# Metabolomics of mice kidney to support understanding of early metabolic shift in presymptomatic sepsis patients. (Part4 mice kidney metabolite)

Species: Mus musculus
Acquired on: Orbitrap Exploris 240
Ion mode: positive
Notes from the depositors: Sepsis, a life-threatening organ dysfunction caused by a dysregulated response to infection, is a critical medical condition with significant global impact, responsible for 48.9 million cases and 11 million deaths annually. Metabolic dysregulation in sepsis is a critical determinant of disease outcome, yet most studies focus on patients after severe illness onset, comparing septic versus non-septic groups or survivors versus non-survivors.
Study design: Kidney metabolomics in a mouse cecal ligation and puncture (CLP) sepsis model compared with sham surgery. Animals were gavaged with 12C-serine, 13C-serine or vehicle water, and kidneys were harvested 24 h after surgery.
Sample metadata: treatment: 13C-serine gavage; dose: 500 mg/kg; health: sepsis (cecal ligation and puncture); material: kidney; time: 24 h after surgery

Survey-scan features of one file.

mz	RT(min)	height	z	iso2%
84.044	1.93	5.2e5	1	-
145.049	1.93	2.2e5	1	-
289.187	1.94	3.6e5	1	-
246.181	1.96	3.2e5	-	-
173.092	1.96	2.8e5	1	-
89.964	1.97	5.7e5	-	-
276.167	1.97	4.5e5	1	-
212.113	1.97	4.5e5	1	-
132.958	1.97	2.9e5	-	-
263.124	1.97	2.2e5	-	-
150.969	1.97	1.5e5	-	-
217.068	1.98	6.6e5	1	-
272.172	1.99	3.5e5	1	-
146.027	2.01	7.8e5	1	-
208.111	2.01	5.4e5	-	-
130.086	2.01	3.6e5	1	-
263.889	2.01	1.5e5	-	-
259.092	2.02	2.0e5	-	-
264.873	2.02	2.0e5	-	-
229.227	2.03	2.0e5	-	-
360.142	2.03	1.8e5	-	-
144.065	2.06	3.6e5	1	-
262.176	2.07	1.6e5	-	-
162.076	2.08	1.2e6	1	-
232.165	2.08	3.7e5	1	-
189.073	2.08	2.9e5	1	-
190.964	2.09	8.4e5	1	5
144.958	2.09	2.0e5	-	-
162.969	2.10	2.1e5	-	-
308.899	2.10	1.9e5	1	9
233.113	2.12	8.3e5	1	-
361.220	2.13	2.3e5	1	-
264.101	2.13	1.4e5	-	-
117.959	2.14	1.4e6	1	10
146.118	2.14	3.4e5	1	-
302.124	2.14	1.6e5	1	-
73.969	2.15	3.2e5	-	-
230.113	2.16	1.7e5	-	-
189.123	2.17	8.0e5	1	-
219.134	2.20	1.3e6	1	-
141.959	2.24	2.7e5	-	-
256.082	2.25	3.1e5	1	-
124.039	2.25	1.9e5	-	-
457.169	2.25	1.6e5	1	10
158.118	2.29	7.9e5	1	-
150.058	2.30	1.2e6	-	-
73.969	2.33	2.4e5	-	-
249.983	2.34	2.6e5	1	7
102.055	2.34	2.1e5	-	-
353.029	2.34	1.7e5	-	-
274.187	2.41	7.3e5	1	-
89.964	2.41	6.7e5	-	-
118.086	2.45	9.6e5	-	-
250.128	2.45	1.7e5	1	-
119.959	2.46	1.4e5	-	-
145.049	2.47	8.6e5	1	-
85.028	2.47	7.7e5	1	-
73.969	2.47	3.2e5	-	-
161.092	2.48	5.1e5	1	-
260.197	2.48	3.3e5	1	-
313.310	2.48	1.4e5	-	-
90.055	2.49	1.4e5	-	-
113.034	2.50	3.3e5	-	-
276.101	2.53	2.2e5	1	-
80.049	2.60	3.4e5	-	-
200.103	2.60	2.4e5	1	-
201.087	2.60	2.0e5	1	-
191.103	2.60	1.8e5	1	-
218.113	2.62	2.6e5	1	-
84.044	2.63	1.2e6	1	-
286.140	2.63	3.3e5	1	-
306.159	2.67	2.2e5	1	-
148.043	2.67	1.8e5	1	-
86.096	2.68	2.2e5	1	-
260.197	2.73	1.3e6	1	1
135.969	2.76	3.9e5	-	-
269.161	2.78	6.0e5	1	-
80.049	2.80	4.1e5	-	-
117.959	2.81	1.4e6	-	-
309.138	2.81	5.8e5	1	5
188.074	2.81	3.3e5	1	5
146.092	2.84	3.7e5	1	-
150.076	2.85	1.2e6	1	-
115.039	2.85	4.6e5	1	-
85.028	2.85	3.8e5	1	-
73.028	2.85	2.4e5	-	-
182.102	2.85	2.2e5	-	-
97.028	2.85	1.4e5	1	-
135.969	2.94	4.1e5	-	-
239.103	2.94	1.7e5	1	-
166.086	3.02	2.5e5	-	-
247.129	3.05	8.4e5	1	-
189.123	3.09	1.3e6	1	-
72.081	3.09	2.2e5	-	-
204.087	3.12	2.0e5	1	-
212.113	3.17	2.8e5	1	-
217.068	3.17	1.7e5	1	-
163.060	3.18	1.9e5	1	5
306.160	3.27	2.4e5	1	6
191.103	3.30	2.4e5	1	-
264.873	3.32	3.1e5	-	-
176.972	3.33	2.2e5	-	-
112.050	3.34	7.4e5	1	-
278.117	3.34	2.4e5	1	-
244.093	3.35	4.4e5	1	-
251.106	3.37	2.9e5	1	5
135.969	3.44	4.4e5	-	-
389.215	3.48	1.8e5	1	-
246.145	3.49	2.9e5	1	-
175.108	3.56	3.0e5	1	-
107.070	3.57	3.0e5	1	-
89.060	3.57	2.0e5	-	-
80.049	3.61	4.7e5	-	-
117.959	3.67	1.4e6	-	-
136.062	3.70	1.1e6	1	1
263.889	3.73	2.4e5	-	-
89.964	3.77	8.0e5	-	-
246.145	3.77	6.8e5	1	-
86.096	3.78	6.2e5	-	-
208.653	3.80	1.7e5	2	-
87.044	3.80	1.6e5	-	-
177.956	3.80	1.5e5	-	-
116.107	3.82	5.3e5	1	-
73.969	3.82	2.6e5	-	-
87.100	3.83	2.5e5	-	-
69.070	3.83	1.9e5	-	-
232.027	3.85	2.7e5	1	10
116.107	3.86	8.7e5	1	-
247.140	3.87	1.5e5	1	-
80.049	3.89	4.7e5	-	-
218.139	3.91	4.2e5	1	-
96.159	3.97	7.3e5	-	-
73.969	3.99	2.9e5	-	-
95.153	4.01	5.2e5	1	6
242.089	4.03	6.3e5	1	10
477.391	4.03	2.4e5	-	-
337.242	4.03	1.5e5	-	-
189.123	4.04	4.2e5	1	-
95.153	4.05	1.2e6	1	-
191.103	4.05	1.5e5	-	-
140.152	4.06	2.8e5	-	-
94.147	4.06	1.7e5	-	-
150.055	4.07	7.2e5	-	-
260.172	4.09	5.6e5	1	-
118.086	4.10	1.1e6	-	-
150.055	4.11	9.3e5	1	-
69.045	4.11	5.3e5	-	-
168.065	4.13	8.6e5	1	-
86.096	4.13	7.2e5	-	-
162.956	4.15	2.0e5	-	-
345.225	4.18	4.8e5	1	-
73.969	4.18	3.5e5	-	-
384.188	4.18	1.4e5	1	-
133.105	4.20	1.2e6	1	-
232.027	4.20	8.6e5	1	10
447.203	4.20	4.6e5	-	-
317.116	4.20	3.6e5	1	16
448.210	4.20	2.8e5	1	-
578.298	4.20	2.0e5	1	-
363.122	4.20	1.9e5	1	-
317.182	4.20	1.9e5	1	-
763.311	4.20	1.8e5	1	21
502.130	4.20	1.6e5	2	-
221.096	4.22	3.1e5	1	-
260.161	4.22	1.9e5	-	-
367.144	4.23	7.9e5	1	-
237.090	4.23	1.6e5	-	-
74.096	4.24	3.3e5	-	-
132.958	4.24	2.9e5	-	-
143.081	4.24	1.9e5	-	-
343.161	4.25	2.8e5	1	-
219.134	4.26	8.0e5	1	-
90.055	4.26	4.4e5	-	-
268.140	4.26	4.2e5	1	-
138.043	4.28	9.1e5	1	-
132.065	4.28	2.7e5	-	-
84.044	4.28	2.2e5	-	-
104.107	4.28	1.8e5	-	-
148.977	4.28	1.6e5	-	-
175.002	4.29	6.4e5	1	9
236.971	4.29	3.7e5	-	-
522.327	4.29	3.4e5	2	-
208.640	4.29	3.4e5	-	-
118.966	4.29	1.6e5	-	-
232.129	4.30	3.3e5	-	-
119.959	4.30	1.5e5	-	-
288.203	4.31	1.1e6	1	-
118.086	4.31	1.0e6	-	-
382.717	4.32	5.1e5	2	-
335.006	4.32	4.2e5	-	-
243.145	4.32	2.0e5	-	-
337.004	4.32	1.8e5	-	-
181.026	4.34	2.1e5	-	-
89.964	4.36	4.1e5	-	-
345.250	4.36	1.7e5	-	-
146.118	4.37	3.9e5	1	-
262.129	4.38	1.1e6	1	-
152.107	4.38	4.5e5	1	-
139.050	4.38	3.3e5	-	-
73.969	4.38	2.7e5	-	-
200.128	4.38	2.4e5	-	-
121.040	4.38	2.2e5	-	-
228.098	4.39	2.3e5	-	-
228.134	4.39	1.4e5	-	-
248.064	4.39	1.4e5	-	-
189.073	4.40	7.4e5	1	-
403.230	4.40	6.9e5	-	-
347.664	4.40	5.2e5	2	-
167.091	4.40	5.0e5	1	-
318.120	4.40	4.5e5	1	-
269.113	4.40	4.5e5	-	-
246.145	4.40	4.2e5	-	-
264.101	4.40	2.7e5	-	-
201.123	4.40	1.4e5	-	-
123.044	4.42	6.9e5	1	-
147.044	4.42	5.2e5	1	-
282.006	4.42	4.0e5	1	-
119.049	4.42	3.2e5	-	-
204.063	4.42	2.8e5	-	-
252.151	4.42	2.0e5	-	-
217.118	4.42	1.9e5	-	-
390.235	4.43	3.8e5	-	-
205.118	4.43	3.8e5	-	-
289.151	4.43	1.5e5	-	-
207.080	4.44	3.5e5	-	-
187.108	4.44	2.7e5	-	-
279.677	4.44	1.8e5	2	-
258.181	4.45	3.4e5	-	-
233.113	4.45	2.3e5	-	-
117.959	4.46	1.2e6	-	-
269.161	4.46	1.0e6	1	-
202.119	4.46	4.7e5	1	-
104.053	4.46	3.7e5	-	-
239.248	4.46	2.9e5	-	-
304.139	4.47	1.0e6	-	-
258.108	4.47	5.1e5	-	-
508.796	4.47	4.3e5	2	-
310.176	4.47	3.6e5	1	-
126.066	4.47	3.5e5	-	-
407.208	4.49	1.5e5	-	-
74.060	4.50	3.1e5	-	-
301.151	4.50	1.7e5	-	-
279.101	4.51	4.0e5	-	-
331.234	4.51	2.2e5	-	-
450.238	4.51	1.5e5	-	-
306.155	4.52	1.3e6	1	-
117.958	4.52	1.3e6	-	-
289.150	4.52	2.2e5	-	-
102.091	4.52	1.7e5	-	-
371.113	4.53	1.4e6	1	-
261.144	4.53	8.4e5	-	-
377.197	4.53	1.5e5	-	-
204.134	4.54	5.2e5	-	-
343.725	4.54	4.1e5	2	-
326.182	4.54	2.3e5	-	-
431.261	4.54	1.9e5	-	-
697.908	4.54	1.7e5	3	-
698.076	4.54	1.7e5	-	-
247.129	4.56	8.8e5	1	-
187.108	4.56	8.3e5	-	-
276.101	4.56	3.0e5	-	-
381.159	4.56	2.3e5	-	-
117.055	4.56	1.6e5	-	-
384.551	4.57	1.0e6	3	-
175.023	4.57	4.2e5	-	-
262.140	4.57	3.0e5	-	-
252.965	4.57	2.3e5	-	-
576.323	4.57	2.0e5	-	-
154.025	4.57	1.7e5	-	-
344.709	4.58	2.4e5	-	-
175.108	4.59	1.3e6	-	-
104.071	4.59	6.7e5	-	-
310.140	4.59	6.7e5	-	-
381.230	4.59	6.4e5	2	-
229.118	4.59	3.4e5	-	-
297.108	4.59	2.9e5	-	-
383.229	4.59	2.7e5	-	-
254.489	4.59	2.6e5	-	-
347.229	4.59	2.0e5	-	-
437.741	4.59	1.5e5	-	-
283.129	4.60	5.6e5	-	-
344.147	4.60	5.5e5	-	-
306.155	4.61	1.2e6	1	-
117.959	4.61	1.0e6	-	-
468.220	4.61	5.3e5	-	-
245.077	4.61	4.8e5	-	-
388.255	4.61	2.0e5	-	-
154.123	4.61	2.0e5	-	-
118.123	4.61	1.6e5	-	-
221.095	4.63	1.1e6	1	-
217.118	4.63	2.2e5	-	-
90.055	4.63	2.1e5	-	-
150.058	4.63	1.7e5	1	14
402.246	4.63	1.7e5	-	-
331.234	4.64	6.8e5	-	-
422.256	4.64	6.6e5	2	-
407.177	4.64	4.3e5	-	-
222.656	4.64	4.0e5	-	-
258.108	4.64	2.5e5	-	-
126.066	4.64	2.2e5	-	-
464.801	4.64	2.1e5	-	-
390.704	4.64	1.8e5	2	-
278.117	4.65	5.3e5	-	-
232.129	4.65	5.3e5	-	-
214.119	4.65	4.0e5	-	-
215.103	4.65	3.6e5	-	-
388.231	4.65	1.8e5	-	-
287.669	4.66	4.3e5	-	-
259.104	4.66	3.0e5	-	-
86.060	4.66	2.6e5	-	-
373.220	4.66	1.9e5	-	-
112.050	4.67	5.7e5	-	-
196.181	4.67	5.1e5	-	-
350.181	4.68	6.8e5	1	-
586.849	4.68	3.0e5	2	-
210.112	4.68	1.7e5	-	-
391.568	4.68	1.7e5	-	-
383.138	4.68	1.5e5	-	-
327.682	4.69	8.4e5	2	-
354.202	4.69	6.8e5	-	-
237.163	4.69	2.4e5	-	-
144.065	4.69	2.1e5	-	-
359.204	4.71	3.8e5	-	-
303.166	4.71	2.8e5	-	-
222.656	4.71	2.0e5	-	-
252.123	4.71	1.6e5	-	-
250.144	4.72	1.5e5	-	-
202.004	4.72	1.5e5	-	-
307.025	4.73	9.1e5	1	42
260.197	4.73	6.0e5	1	-
345.028	4.73	3.3e5	-	-
347.029	4.73	2.7e5	-	-
79.042	4.73	2.4e5	-	-
222.980	4.73	1.8e5	-	-
145.037	4.73	1.4e5	-	-
96.044	4.73	1.4e5	-	-
185.165	4.74	8.3e5	1	-
114.055	4.74	1.8e5	-	-
365.174	4.74	1.4e5	-	-
215.139	4.75	8.3e5	1	-
374.240	4.75	6.5e5	-	-
251.106	4.75	3.1e5	-	-
384.188	4.75	2.9e5	-	-
416.262	4.75	2.8e5	-	-
272.160	4.75	1.9e5	-	-
294.181	4.76	9.8e5	1	-
118.086	4.76	9.8e5	-	-
86.096	4.76	6.2e5	-	-
287.687	4.76	1.5e5	-	-
375.188	4.77	2.6e5	-	-
318.166	4.77	2.1e5	1	-
286.187	4.78	4.4e5	1	-
377.197	4.78	3.1e5	-	-
303.145	4.80	8.0e5	1	-
166.072	4.80	4.1e5	-	-
301.187	4.80	2.2e5	2	-
269.150	4.80	1.7e5	-	-
322.080	4.81	9.8e5	-	-
339.059	4.81	9.7e5	-	-
359.240	4.81	7.1e5	-	-
276.155	4.81	6.4e5	-	-
388.173	4.81	4.8e5	-	-
488.265	4.81	4.8e5	2	-
233.113	4.81	2.7e5	-	-
264.144	4.81	2.2e5	-	-
278.676	4.81	2.0e5	-	-
97.028	4.81	1.8e5	-	-
340.198	4.81	1.4e5	-	-
407.207	4.82	3.7e5	-	-
236.128	4.82	3.1e5	1	-
229.155	4.82	1.9e5	-	-
409.220	4.82	1.9e5	-	-
72.044	4.82	1.5e5	-	-
337.713	4.83	3.8e5	2	-
156.138	4.84	3.8e5	-	-
445.277	4.84	2.4e5	-	-
260.149	4.86	7.0e5	-	-
416.262	4.86	5.0e5	1	-
311.124	4.86	4.6e5	-	-
215.103	4.86	4.1e5	-	-
228.087	4.86	2.0e5	-	-
388.219	4.86	1.9e5	-	-
185.092	4.86	1.6e5	-	-
359.265	4.87	4.4e5	-	-
258.174	4.87	2.5e5	-	-
252.159	4.88	8.8e5	1	-
205.118	4.88	7.9e5	1	-
317.218	4.88	2.6e5	-	-
333.682	4.88	2.5e5	-	-
260.160	4.88	2.3e5	-	-
288.156	4.88	1.9e5	-	-
232.124	4.88	1.9e5	-	-
171.113	4.88	1.4e5	-	-
375.235	4.89	1.5e5	-	-
415.194	4.89	1.4e5	2	-
331.198	4.90	2.0e5	-	-
317.182	4.90	1.9e5	-	-
389.224	4.90	1.6e5	-	-
359.240	4.92	9.9e5	1	-
435.202	4.92	2.3e5	-	-
